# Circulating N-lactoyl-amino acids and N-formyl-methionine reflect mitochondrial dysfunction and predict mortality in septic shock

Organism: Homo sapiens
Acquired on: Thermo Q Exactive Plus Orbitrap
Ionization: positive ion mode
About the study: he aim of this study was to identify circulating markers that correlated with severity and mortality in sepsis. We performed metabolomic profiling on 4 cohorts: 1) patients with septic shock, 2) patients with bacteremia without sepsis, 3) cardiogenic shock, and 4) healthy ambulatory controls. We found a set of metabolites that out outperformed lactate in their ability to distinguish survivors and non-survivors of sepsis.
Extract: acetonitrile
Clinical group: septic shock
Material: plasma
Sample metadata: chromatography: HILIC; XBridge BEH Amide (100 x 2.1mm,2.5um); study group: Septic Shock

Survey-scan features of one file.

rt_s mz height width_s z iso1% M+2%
88 346.122 1.3e8 3 1 18 4
88 198.058 1.9e7 3 - - -
88 581.239 2.6e6 3 1 45 -
88 151.099 2.1e6 5 - - -
89 806.569 5.3e7 6 1 52 -
89 834.599 1.2e7 6 1 55 -
89 794.605 1.0e7 6 1 49 28
89 832.584 6.2e6 5 1 51 -
89 766.574 5.5e6 6 1 45 -
89 792.589 3.0e6 6 1 48 -
89 820.620 1.9e6 5 1 48 -
89 818.605 1.8e6 5 1 57 -
90 782.569 1.8e8 6 1 48 -
90 810.599 5.9e7 6 1 47 19
90 808.584 5.2e7 6 1 48 -
90 780.553 1.1e7 6 1 45 -
90 768.589 7.2e6 6 1 45 21
90 87.062 4.9e6 5 - - -
90 796.584 3.8e6 5 1 61 -
90 90.065 2.8e6 5 - - -
90 84.507 2.2e6 3 - - -
91 784.583 7.7e7 8 1 41 -
91 84.284 1.7e7 3 - - -
91 361.200 1.8e6 7 1 29 -
91 84.619 1.6e6 6 - - -
92 758.570 2.8e8 8 1 46 -
92 786.599 5.0e7 9 1 47 18
92 756.553 1.6e7 8 1 47 -
92 84.395 7.6e6 7 1 4 -
92 772.584 4.4e6 9 1 49 -
92 152.071 4.3e6 7 - - -
92 84.283 2.9e6 5 - - -
92 768.552 2.4e6 8 1 46 -
92 87.398 2.4e6 7 - - -
92 764.522 1.6e6 8 1 56 -
94 730.538 2.8e6 7 1 41 -
95 760.584 1.4e8 8 1 41 11
95 732.553 2.1e7 8 1 45 -
95 84.284 1.2e7 6 - - -
95 84.508 7.1e6 6 - - -
95 746.568 3.4e6 8 1 45 14
95 744.553 3.3e6 8 1 49 -
95 84.619 3.1e6 6 - - -
95 141.066 2.7e6 3 1 6 -
95 326.378 2.7e6 5 - - -
95 716.522 2.3e6 6 1 39 -
95 706.537 2.0e6 6 1 47 11
96 734.567 7.2e6 8 1 43 10
96 298.347 3.4e6 5 - - -
96 332.331 3.3e6 3 1 23 -
96 304.300 2.6e6 3 - - -
96 184.073 2.3e6 12 - - -
96 774.598 1.8e6 10 1 47 11
97 207.149 2.7e7 6 - - -
97 381.367 2.3e7 5 1 24 2
97 703.574 2.2e7 5 1 42 11
97 403.361 1.9e7 5 1 24 -
97 362.116 1.2e7 6 1 17 4
97 701.559 1.1e7 5 1 51 -
97 426.357 6.4e6 5 - - -
97 214.089 6.1e6 6 1 10 5
97 675.543 5.4e6 5 1 41 -
97 114.091 4.4e6 6 1 7 -
97 729.590 3.7e6 5 - - -
97 424.342 3.5e6 5 - - -
97 400.342 2.9e6 5 - - -
97 811.666 2.7e6 6 1 39 -
97 500.304 2.7e6 6 1 28 -
97 689.559 2.4e6 5 - - -
97 464.283 1.8e6 7 1 31 -
97 372.311 1.7e6 5 1 22 -
98 517.330 2.4e6 6 1 34 -
99 370.295 2.4e6 7 1 27 -
101 126.091 7.8e8 13 1 8 -
101 171.113 2.6e8 13 1 9 -
101 154.086 2.3e8 13 1 9 -
101 98.096 1.0e7 12 1 6 -
101 583.254 4.7e6 6 1 46 -
101 299.139 4.4e6 7 1 18 -
101 524.371 3.3e6 5 1 31 -
101 368.279 3.1e6 5 1 17 -
101 172.110 1.9e6 13 - - -
101 544.339 1.5e6 6 1 27 -
102 522.355 4.8e6 5 1 29 -
102 520.339 3.1e6 6 1 22 -
102 344.279 3.1e6 4 1 22 -
103 496.339 1.6e7 5 1 26 5
104 342.263 3.3e6 5 1 21 -
104 137.071 2.4e6 21 - - -
104 529.400 2.4e6 6 1 35 -
108 126.087 3.4e6 11 - - -
108 171.107 1.7e6 9 - - -
109 193.095 1.7e7 17 1 8 -
109 209.069 1.9e6 15 1 9 -
109 249.097 1.5e6 18 1 12 -
110 517.330 1.6e6 7 1 24 -
114 245.070 4.0e7 13 1 9 4
115 181.072 2.2e6 12 1 8 -
116 100.076 1.4e7 14 1 6 -
116 207.059 1.6e6 17 1 10 -
117 118.086 2.1e7 13 1 5 1
117 300.202 1.2e7 14 1 13 2
117 283.175 5.0e6 14 - - -
117 256.175 3.1e6 13 - - -
117 175.087 2.4e6 14 1 12 -
117 123.055 1.8e6 12 1 7 -
120 239.149 8.3e6 13 1 11 1
120 195.123 4.5e6 13 1 9 -
121 344.228 1.8e7 14 1 15 -
121 388.254 1.2e7 15 1 18 3
121 432.280 6.0e6 17 1 20 4
121 327.201 2.0e6 14 1 14 -
122 476.306 2.7e6 18 1 24 5
123 185.129 6.4e7 13 1 10 -
123 125.107 1.7e6 9 - - -
123 207.110 1.7e6 12 1 10 -
124 243.055 5.3e6 40 1 8 4
124 243.182 1.9e6 13 1 12 -
127 169.097 2.0e6 5 - - -
128 299.139 2.8e6 14 1 17 2
129 177.066 2.5e6 7 - - -
129 187.108 2.1e6 12 1 9 -
131 142.086 2.5e6 12 1 8 -
131 113.035 1.8e6 20 - - -
135 153.066 4.2e7 14 1 8 -
135 169.097 5.6e6 12 1 8 -
135 496.340 4.8e6 25 1 27 5
135 177.066 4.1e6 13 1 9 -
135 372.202 2.0e6 27 - - -
135 428.069 1.9e6 21 - - -
136 173.078 5.4e6 12 1 7 -
136 151.097 2.5e6 12 1 7 -
140 136.039 2.7e6 12 1 7 -
141 268.191 4.7e6 17 1 16 1
141 183.113 3.8e6 12 1 9 -
142 160.097 3.4e6 12 1 9 -
146 106.065 1.5e6 21 - - -
147 350.117 5.6e7 24 1 17 4
147 372.099 7.0e6 26 - - -
147 316.248 5.6e6 29 1 18 2
147 699.226 3.4e6 18 1 40 13
147 408.170 1.7e6 10 1 21 4
148 314.232 8.4e6 25 1 18 2
153 167.079 1.6e6 9 1 6 -
155 388.072 4.2e6 24 1 17 9
155 312.217 2.2e6 21 1 18 -
156 121.072 9.1e6 9 1 2 -
156 86.060 1.9e6 15 1 4 -
158 596.217 6.1e6 14 1 33 6
158 172.040 4.7e6 11 1 5 4
160 150.058 1.8e6 11 - - -
163 291.236 1.9e7 21 1 16 1
166 310.201 8.0e6 24 1 18 2
167 288.217 1.2e7 21 1 17 1
167 128.082 2.1e6 8 1 5 -
168 146.081 2.4e6 11 1 7 -
175 247.108 7.5e7 26 1 14 1
175 285.064 6.0e6 27 1 14 7
175 201.102 6.0e6 26 1 13 1
175 229.097 4.6e6 25 1 13 -
175 188.071 4.2e6 28 1 13 -
175 205.097 3.8e6 26 1 12 -
175 130.065 2.4e6 26 1 10 -
175 515.190 1.8e6 19 1 29 5
176 269.090 2.3e7 26 1 15 1
176 292.165 2.0e6 15 1 17 -
178 159.092 2.7e6 26 - - -
178 432.311 2.3e6 34 1 28 -
179 248.059 5.4e6 13 1 8 5
179 450.321 4.0e6 33 1 27 5
179 190.050 1.5e6 23 1 10 -
180 583.255 2.6e6 27 1 36 -
180 154.061 1.6e6 11 1 6 -
181 151.061 2.8e6 11 1 6 -
187 159.028 7.8e6 6 1 5 -
187 175.002 1.6e6 5 - - -
189 137.046 3.3e7 7 1 6 -
190 114.066 1.5e8 4 - - -
190 286.201 3.0e7 14 1 16 1
191 247.144 1.4e7 11 1 14 1
191 250.105 1.2e7 6 1 9 -
191 628.382 2.5e6 15 2 74 -
191 606.369 2.3e6 17 2 55 -
191 584.356 1.8e6 19 1 23 -
192 136.048 7.0e6 7 1 5 5
192 650.396 2.6e6 14 2 64 -
192 672.409 2.4e6 15 2 59 -
192 370.172 1.7e6 8 1 10 -
192 172.119 1.6e6 10 - - -
192 694.422 1.6e6 15 2 68 -
194 249.107 2.7e6 9 - - -
196 114.066 1.3e9 12 1 0 -
196 227.125 2.3e8 9 1 9 -
196 115.070 5.9e7 12 1 2 -
196 228.122 5.0e6 9 1 4 -
196 332.243 3.1e6 13 - - -
196 339.141 1.9e6 10 1 14 -
197 115.063 1.4e7 12 1 4 -
198 114.062 8.1e6 10 1 5 7
199 114.081 2.1e6 6 - - -
